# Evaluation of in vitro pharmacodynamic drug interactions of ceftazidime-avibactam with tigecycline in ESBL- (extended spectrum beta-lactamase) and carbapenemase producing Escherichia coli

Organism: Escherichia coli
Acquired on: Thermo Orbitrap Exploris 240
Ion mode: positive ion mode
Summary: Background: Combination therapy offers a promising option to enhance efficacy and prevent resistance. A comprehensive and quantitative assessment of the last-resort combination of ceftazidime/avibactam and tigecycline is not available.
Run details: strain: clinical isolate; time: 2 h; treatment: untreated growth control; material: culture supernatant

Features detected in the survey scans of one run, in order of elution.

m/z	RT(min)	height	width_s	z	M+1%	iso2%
118.0861	10.03	6.0e6	9	-	-	-
247.1353	10.03	1.4e6	9	-	-	-
247.1199	10.03	8.0e5	6	-	-	-
674.4070	10.03	5.0e5	10	1	42	-
258.1561	10.05	7.4e5	8	-	-	-
72.0806	10.06	5.6e6	31	1	5	-
493.2500	10.06	5.0e6	6	1	24	-
90.0548	10.06	3.4e6	5	-	-	-
269.1105	10.06	3.1e6	8	1	11	-
148.0603	10.06	3.0e6	7	1	5	-
248.1260	10.06	1.3e6	7	-	-	-
72.0794	10.06	1.2e6	6	-	-	-
580.2818	10.06	8.3e5	6	1	31	95
229.1181	10.06	8.2e5	7	-	-	-
515.2324	10.06	8.0e5	5	-	-	-
116.0690	10.06	6.2e5	6	-	-	-
285.0843	10.06	5.9e5	7	-	-	-
537.2187	10.06	5.3e5	6	1	38	-
334.1606	10.08	3.3e6	6	1	14	-
446.2969	10.08	2.6e6	11	1	29	-
308.1238	10.08	5.2e5	6	-	-	-
475.2394	10.09	2.7e6	17	1	18	-
269.1131	10.09	2.4e6	6	1	16	-
190.1184	10.09	2.0e6	6	1	10	-
291.0972	10.11	2.8e6	9	1	15	-
244.1655	10.11	7.0e5	8	-	-	-
624.2975	10.11	6.0e5	16	-	-	-
70.0650	10.13	5.2e6	75	-	-	-
414.2091	10.14	9.5e5	7	1	19	-
458.2968	10.14	6.5e5	10	1	32	-
304.1499	10.14	6.2e5	8	-	-	-
751.3717	10.16	1.1e6	10	1	44	11
388.1347	10.16	8.1e5	6	1	22	-
398.1685	10.16	6.8e5	7	1	21	-
358.2465	10.16	6.3e5	9	-	-	-
86.0963	10.17	6.1e6	58	-	-	-
179.1283	10.17	1.9e6	9	2	25	-
379.2313	10.17	5.8e5	7	-	-	-
122.0827	10.19	1.1e6	5	-	-	-
191.1025	10.20	1.9e6	10	1	10	-
587.2597	10.20	1.5e6	10	1	23	-
106.0497	10.20	1.4e6	8	-	-	-
110.0568	10.20	7.4e5	8	-	-	-
410.1555	10.20	7.2e5	5	1	34	-
357.2349	10.20	5.6e5	8	-	-	-
60.0443	10.20	5.3e5	11	-	-	-
345.2493	10.22	2.0e6	8	1	22	-
269.1505	10.22	1.9e6	7	-	-	-
457.2399	10.22	1.5e6	11	1	21	-
561.7979	10.22	9.1e5	11	2	67	-
590.2536	10.22	5.4e5	10	1	34	-
307.1163	10.22	5.2e5	14	-	-	-
270.1809	10.23	2.8e6	13	1	15	-
291.1424	10.23	2.1e6	14	1	14	-
269.1471	10.23	6.8e5	13	-	-	-
354.2132	10.23	6.3e5	7	-	-	-
118.0861	10.25	5.5e6	11	-	-	-
568.2718	10.25	3.8e6	15	1	25	6
346.0543	10.25	7.7e5	6	-	-	-
112.0868	10.25	6.3e5	21	-	-	-
104.0705	10.26	4.1e6	14	-	-	-
390.1868	10.26	2.5e6	6	1	19	-
412.1839	10.26	8.7e5	10	-	-	-
110.0712	10.26	6.0e5	14	-	-	-
270.1577	10.28	3.1e6	14	1	10	-
331.1609	10.28	8.0e5	10	1	21	-
484.2032	10.28	6.5e5	7	-	-	-
67.2906	10.28	6.0e5	15	-	-	-
272.1350	10.30	3.6e6	6	1	11	-
251.1501	10.30	3.4e6	18	1	16	-
156.0767	10.30	3.0e6	13	1	9	-
669.3189	10.30	5.1e5	11	1	35	-
568.2601	10.31	8.0e5	5	-	-	-
329.1816	10.31	5.7e5	15	-	-	-
228.4162	10.31	5.4e5	13	-	-	-
216.0977	10.31	5.0e5	9	-	-	-
516.3134	10.33	1.5e6	11	1	26	-
555.2289	10.33	1.2e6	6	1	28	-
110.0711	10.33	6.5e5	5	-	-	-
269.0991	10.33	5.3e5	17	-	-	-
502.2503	10.34	3.1e6	6	1	23	-
578.2660	10.34	2.5e6	6	1	28	-
246.1103	10.34	2.0e6	7	-	-	-
70.0638	10.34	1.4e6	8	-	-	-
267.0949	10.34	1.4e6	8	1	8	-
515.2818	10.34	1.4e6	6	1	30	-
591.2975	10.34	9.4e5	6	1	40	-
356.1425	10.34	6.7e5	8	-	-	-
61.2787	10.34	6.6e5	7	-	-	-
259.1418	10.34	5.7e5	6	-	-	-
489.2187	10.36	2.4e6	6	1	30	-
120.0806	10.37	1.8e6	13	-	-	-
536.3072	10.37	1.0e6	7	1	33	-
403.2187	10.37	5.6e5	16	-	-	-
460.3125	10.39	6.9e6	9	1	25	4
72.0806	10.39	3.7e6	5	-	-	-
755.3554	10.39	1.2e6	9	1	34	21
256.1654	10.40	2.5e6	7	1	11	-
133.1051	10.40	9.3e5	108	-	-	-
428.2103	10.40	6.5e5	8	2	60	-
420.1851	10.40	5.5e5	12	1	31	-
525.3389	10.42	2.6e6	24	1	24	-
475.2394	10.42	1.3e6	7	1	27	-
318.1656	10.42	1.1e6	6	1	15	-
604.2815	10.42	8.7e5	12	1	30	-
361.1715	10.42	6.7e5	6	-	-	-
199.0824	10.42	6.6e5	6	-	-	-
323.1842	10.43	1.6e6	7	-	-	-
409.2554	10.43	6.8e5	7	1	21	-
244.1290	10.45	4.1e6	7	1	8	-
104.0705	10.45	3.6e6	11	-	-	-
227.6548	10.45	1.4e6	14	-	-	-
428.2865	10.45	9.9e5	15	-	-	-
258.1559	10.45	9.6e5	7	1	13	-
365.2180	10.45	7.5e5	9	1	19	-
432.2400	10.45	5.5e5	8	-	-	-
586.2824	10.47	3.1e6	9	1	24	7
372.1875	10.47	1.3e6	7	1	13	-
411.2349	10.47	6.7e5	8	2	50	-
695.3459	10.47	5.0e5	10	-	-	-
168.0766	10.48	4.2e6	7	1	8	-
460.2332	10.48	9.5e5	9	1	17	-
430.1930	10.48	6.3e5	10	1	22	-
608.2643	10.48	5.1e5	11	1	37	-
384.1875	10.50	2.8e6	7	1	19	-
229.1294	10.50	1.7e6	9	1	14	-
244.1654	10.50	7.9e5	9	1	12	-
506.2242	10.50	5.9e5	8	1	32	-
485.2350	10.50	5.8e5	15	1	29	-
600.3131	10.51	6.1e5	7	1	32	-
387.1984	10.51	5.4e5	6	-	-	-
350.1818	10.51	5.0e5	12	-	-	-
227.1025	10.53	2.6e6	18	-	-	-
467.2608	10.53	1.5e6	7	1	25	-
230.1497	10.53	9.1e5	8	-	-	-
90.0548	10.54	3.8e6	49	1	5	-
147.0763	10.54	3.1e6	14	1	6	-
311.1235	10.54	2.1e6	6	1	18	-
293.1129	10.54	1.5e6	6	1	21	-
275.1348	10.54	1.1e6	6	1	9	-
346.1606	10.54	7.1e5	6	-	-	-
230.1134	10.54	7.0e5	8	-	-	-
72.0806	10.56	3.8e6	8	-	-	-
237.0901	10.56	1.8e6	19	1	10	-
118.0861	10.57	5.7e6	12	-	-	-
150.0581	10.57	4.1e6	41	-	-	-
104.0705	10.57	3.8e6	19	-	-	-
520.2763	10.57	1.0e6	17	-	-	-
581.8136	10.57	9.4e5	13	2	72	-
359.2649	10.57	9.4e5	10	1	17	-
511.3232	10.57	8.5e5	11	1	28	-
414.1980	10.59	1.0e6	10	1	22	-
556.2719	10.59	9.1e5	12	1	23	-
458.2969	10.59	8.4e5	8	-	-	-
186.1235	10.60	4.1e6	5	-	-	-
562.2709	10.62	9.0e5	7	-	-	-
358.1717	10.64	5.6e5	9	-	-	-
288.1917	10.65	1.6e6	7	-	-	-
345.2241	10.65	1.4e6	11	1	14	-
495.2667	10.68	5.3e5	7	-	-	-
120.0806	10.70	1.7e6	6	-	-	-
70.0638	10.70	1.4e6	11	-	-	-
612.2979	10.70	8.2e5	20	1	27	-
609.3820	10.70	7.1e5	7	1	40	-
323.1841	10.71	1.5e6	10	-	-	-
72.0512	10.71	5.8e5	22	-	-	-
72.0806	10.73	4.6e6	6	-	-	-
289.1999	10.73	4.4e6	24	-	-	-
362.1554	10.73	7.6e5	8	1	25	-
288.2108	10.74	2.0e6	11	-	-	-
575.3978	10.74	1.2e6	10	1	29	-
310.1844	10.74	7.6e5	13	-	-	-
86.0963	10.76	5.4e6	6	-	-	-
176.1028	10.76	4.7e6	6	1	9	-
159.0762	10.76	3.7e6	7	1	9	-
203.1500	10.76	2.4e6	10	1	10	-
288.2132	10.76	1.9e6	24	-	-	-
189.0868	10.76	1.1e6	7	-	-	-
272.1349	10.76	9.5e5	6	-	-	-
198.0848	10.76	7.2e5	7	-	-	-
288.2191	10.77	5.2e5	12	-	-	-
259.2125	10.77	5.0e5	11	-	-	-
467.2608	10.79	7.4e5	7	1	41	-
376.1710	10.79	7.3e5	9	-	-	-
282.1787	10.79	6.3e5	9	-	-	-
72.0806	10.81	4.3e6	6	-	-	-
603.3337	10.81	3.2e6	6	1	27	5
519.3859	10.81	9.6e5	6	1	22	-
274.1872	10.82	5.2e6	9	1	11	-
428.2612	10.84	1.9e6	7	1	22	-
372.2367	10.84	9.4e5	8	-	-	-
175.1187	10.84	5.7e5	19	-	-	-
186.6221	10.84	5.6e5	6	-	-	-
118.0861	10.85	4.8e6	17	-	-	-
120.0806	10.85	1.7e6	4	-	-	-
562.2711	10.85	6.0e5	6	-	-	-
330.1768	10.87	1.5e6	7	1	17	-
414.1978	10.87	1.2e6	11	1	31	-
403.2296	10.87	1.1e6	7	-	-	-
744.3507	10.87	7.5e5	6	1	38	-
359.2398	10.87	6.4e5	6	-	-	-
457.2400	10.88	4.8e6	6	1	19	-
72.0806	10.88	3.1e6	9	-	-	-
346.1829	10.88	1.8e6	5	-	-	-
267.1006	10.91	4.2e6	6	1	14	7
148.0557	10.91	2.6e6	6	-	-	-
343.1720	10.91	2.1e6	6	1	13	-
148.0548	10.91	7.8e5	7	-	-	-
148.0523	10.91	6.5e5	7	-	-	-
218.1246	10.93	3.7e6	7	1	6	-
556.3193	10.93	1.3e6	10	1	30	-
297.1076	10.93	1.2e6	7	-	-	-
495.0777	10.93	6.8e5	9	-	-	-
149.0573	10.94	1.7e6	8	-	-	-
153.0770	10.94	1.5e6	8	-	-	-
476.2820	10.96	1.8e6	6	1	23	-
131.0337	10.96	1.6e6	7	-	-	-
85.0283	10.96	9.4e5	8	-	-	-
148.0841	10.97	1.3e6	6	-	-	-
148.0352	10.97	1.1e6	8	-	-	-
260.1868	10.97	1.0e6	19	-	-	-
295.1781	10.97	8.3e5	6	-	-	-
451.2657	10.97	6.9e5	7	1	33	-
277.1545	10.97	6.7e5	5	-	-	-
65.0493	10.97	5.3e5	7	-	-	-
244.1289	10.99	1.6e6	5	-	-	-
84.0807	10.99	1.6e6	6	-	-	-
299.0999	10.99	1.3e6	19	-	-	-
243.1702	11.01	5.6e6	6	1	11	-
261.1939	11.01	3.6e6	6	-	-	-
129.1021	11.01	2.1e6	6	1	9	-
519.3859	11.01	2.0e6	4	1	19	-
428.2613	11.01	2.0e6	7	1	16	-
84.0791	11.01	1.9e6	6	-	-	-
502.2975	11.01	1.1e6	9	1	22	-
84.0801	11.01	9.7e5	6	-	-	-
282.1786	11.01	8.8e5	5	-	-	-
65.0496	11.01	8.3e5	4	-	-	-
228.4167	11.01	7.0e5	26	-	-	-
361.7007	11.02	9.9e5	11	2	48	-
177.0868	11.04	1.3e6	7	-	-	-
217.1545	11.04	6.9e5	174	-	-	-
546.2402	11.04	5.7e5	6	-	-	-
528.3134	11.05	5.5e6	7	1	26	-
488.3074	11.05	1.8e6	7	1	24	-
456.2086	11.05	1.0e6	14	1	26	-
246.1812	11.05	9.1e5	7	-	-	-
748.3724	11.05	6.9e5	7	1	40	-
409.2443	11.07	6.5e6	7	1	25	3
499.2982	11.07	4.5e6	7	1	23	4
343.2337	11.07	2.2e6	30	1	18	-
376.1712	11.07	1.7e6	8	-	-	-
415.1933	11.07	1.4e6	6	1	16	-
610.2820	11.07	1.3e6	30	1	34	-
612.3455	11.07	1.1e6	8	1	23	14
584.2667	11.07	8.3e5	9	1	35	-
201.0868	11.07	6.9e5	7	-	-	-
472.2871	11.07	6.2e5	7	-	-	-
442.2292	11.07	6.1e5	7	1	36	-
458.2969	11.08	2.4e6	7	1	24	-
260.1604	11.08	2.1e6	7	1	14	-
440.2375	11.08	1.1e6	10	2	44	-
485.3078	11.08	1.1e6	7	1	23	-
203.1389	11.08	1.1e6	15	1	12	-
514.2978	11.08	9.9e5	9	1	24	-
559.3806	11.08	7.5e5	8	1	25	-
357.2242	11.08	5.7e5	7	-	-	-
331.2337	11.10	4.5e6	7	1	18	-
362.1556	11.10	1.3e6	7	1	16	-
737.3566	11.10	9.2e5	7	1	38	-
189.0868	11.10	7.2e5	7	-	-	-
529.3338	11.10	5.7e5	15	-	-	-
319.1397	11.12	5.3e6	10	1	14	-
302.1707	11.12	3.8e6	8	1	14	-
446.7351	11.12	3.3e6	10	2	48	-
354.1149	11.12	2.0e6	7	1	14	9
343.1610	11.12	1.8e6	18	-	-	-
568.2718	11.12	8.3e5	16	-	-	-
72.0806	11.13	3.5e6	9	-	-	-
618.3236	11.13	3.0e6	12	1	32	9
446.2428	11.13	1.9e6	9	1	17	11
499.2505	11.13	1.4e6	7	1	20	-
324.1185	11.13	1.0e6	8	-	-	-
543.2403	11.13	8.7e5	10	1	38	-
412.1712	11.15	5.7e6	6	1	20	-
86.0963	11.15	5.6e6	72	-	-	-
118.0861	11.15	5.0e6	5	-	-	-
150.0581	11.15	3.6e6	4	-	-	-
167.0895	11.15	7.3e5	169	-	-	-
190.1185	11.16	2.7e6	6	1	7	-
389.2392	11.16	1.6e6	7	1	18	-
354.1769	11.16	9.0e5	7	-	-	-
173.0919	11.16	6.4e5	8	-	-	-
368.1469	11.16	5.5e5	11	-	-	-
72.0806	11.18	3.8e6	3	-	-	-
390.2114	11.18	1.7e6	10	2	39	-
473.2823	11.18	6.2e5	8	-	-	-
70.0650	11.19	4.4e6	3	-	-	-
242.1862	11.19	2.0e6	10	1	16	-
603.3339	11.19	1.8e6	16	1	37	7
282.1786	11.21	7.8e5	7	-	-	-
260.1895	11.21	7.6e5	6	-	-	-
288.2163	11.21	5.6e5	9	-	-	-
375.2235	11.24	3.4e6	8	1	17	-
274.2124	11.24	2.3e6	8	1	17	-
575.3982	11.24	8.7e5	5	1	21	-
625.2936	11.24	6.2e5	11	-	-	-
231.0974	11.24	5.2e5	16	-	-	-
289.2000	11.25	3.1e6	8	1	5	-
376.1712	11.27	3.6e6	7	1	18	2
690.4020	11.27	8.0e5	9	1	32	-
369.2494	11.27	5.8e5	9	1	23	-
207.0974	11.27	5.6e5	6	-	-	-
625.3407	11.28	5.9e6	9	1	26	6
118.0861	11.28	5.0e6	9	-	-	-
201.0869	11.28	3.9e6	7	1	9	-
313.1743	11.28	3.0e6	8	2	31	-
317.2180	11.28	1.9e6	8	1	15	-
387.1872	11.28	1.6e6	12	1	15	-
604.2816	11.28	1.2e6	7	1	28	-
225.1232	11.28	8.8e5	11	1	17	-
342.1769	11.30	3.6e6	7	1	16	-
74.0599	11.30	6.6e5	6	-	-	-
223.0745	11.30	5.0e5	7	-	-	-
334.1795	11.32	2.0e6	9	2	27	-
665.3606	11.32	8.1e5	7	1	38	105
388.1824	11.32	7.8e5	12	1	13	-
375.2059	11.33	2.2e6	10	1	18	-
601.3407	11.33	2.0e6	7	1	26	-
584.3394	11.33	1.7e6	10	1	28	-
240.0978	11.33	8.2e5	7	-	-	-
410.1643	11.33	6.5e5	7	-	-	-
72.0806	11.35	3.8e6	24	-	-	-
746.3818	11.35	1.2e6	9	1	42	12
375.2347	11.35	1.1e6	7	1	15	-
383.2262	11.35	5.6e5	7	-	-	-
641.3760	11.36	1.3e6	12	1	42	10
321.1918	11.36	1.0e6	13	2	35	-
156.1493	11.36	8.1e5	11	1	11	-
558.3238	11.38	2.7e6	8	1	29	5
472.2034	11.38	7.0e5	10	-	-	-
255.1338	11.38	6.5e5	7	-	-	-
463.2030	11.38	5.0e5	7	1	17	-
501.2297	11.39	6.0e5	11	1	26	-
118.0861	11.41	4.9e6	19	-	-	-
70.0650	11.41	4.2e6	15	-	-	-
120.0806	11.41	1.8e6	141	-	-	-
218.1134	11.41	1.8e6	6	1	11	-
486.2917	11.41	1.7e6	9	1	23	-
241.0793	11.41	1.7e6	6	1	9	-
451.2293	11.41	6.0e5	8	-	-	-
374.1555	11.42	5.6e5	6	-	-	-
312.1664	11.44	7.8e5	8	-	-	-
320.1449	11.44	7.4e5	7	-	-	-
156.0766	11.44	7.1e5	13	-	-	-
403.2297	11.46	4.7e6	7	1	17	3
277.1268	11.46	7.3e5	11	-	-	-
256.1422	11.46	5.8e5	8	-	-	-
237.1345	11.46	5.4e5	11	-	-	-
476.2822	11.47	5.8e6	8	1	21	4
278.1529	11.47	1.0e6	8	-	-	-
147.1126	11.47	7.9e5	13	-	-	-
402.2456	11.47	7.8e5	12	1	22	-
558.2508	11.47	5.0e5	10	-	-	-
356.1925	11.49	9.6e5	11	1	23	-
376.1711	11.49	8.8e5	6	1	15	-
408.2220	11.49	5.6e5	11	2	51	-
600.2613	11.49	5.1e5	10	1	39	-
90.0548	11.50	2.6e6	7	-	-	-
485.2349	11.50	1.9e6	11	1	19	-
517.2246	11.50	8.1e5	8	1	23	-
440.1660	11.52	9.8e5	6	1	19	-
74.0599	11.52	7.9e5	14	-	-	-
296.1092	11.52	7.1e5	7	-	-	-
472.2146	11.53	1.3e6	6	1	14	-
373.2443	11.53	9.1e5	8	1	16	-
564.2381	11.53	6.7e5	13	-	-	-
253.0855	11.53	6.5e5	8	-	-	-
601.7929	11.53	6.3e5	9	2	51	-
259.1290	11.53	6.1e5	6	1	18	25
519.3859	11.55	5.6e6	6	1	25	4
282.1786	11.55	2.0e6	6	1	17	-
86.0947	11.55	9.0e5	9	-	-	-
541.3677	11.55	8.6e5	6	1	25	-
129.1021	11.55	8.5e5	8	-	-	-
643.3520	11.55	6.5e5	8	1	30	-
242.1862	11.56	5.2e6	10	1	12	-
261.1938	11.56	3.4e6	10	-	-	-
542.2562	11.56	1.8e6	14	-	-	-
602.3246	11.56	1.6e6	9	-	-	-
147.1127	11.56	1.1e6	8	1	11	-
65.0496	11.56	7.3e5	10	-	-	-
632.3350	11.56	6.5e5	7	1	34	-
597.3345	11.58	4.7e6	9	1	28	6
604.2815	11.58	5.9e5	7	-	-	-
260.1885	11.59	3.0e6	9	1	6	-
554.3037	11.59	1.6e6	8	1	23	-
294.1670	11.59	1.3e6	11	-	-	-
379.2085	11.59	1.1e6	9	1	19	-
260.2075	11.61	1.7e6	8	-	-	-
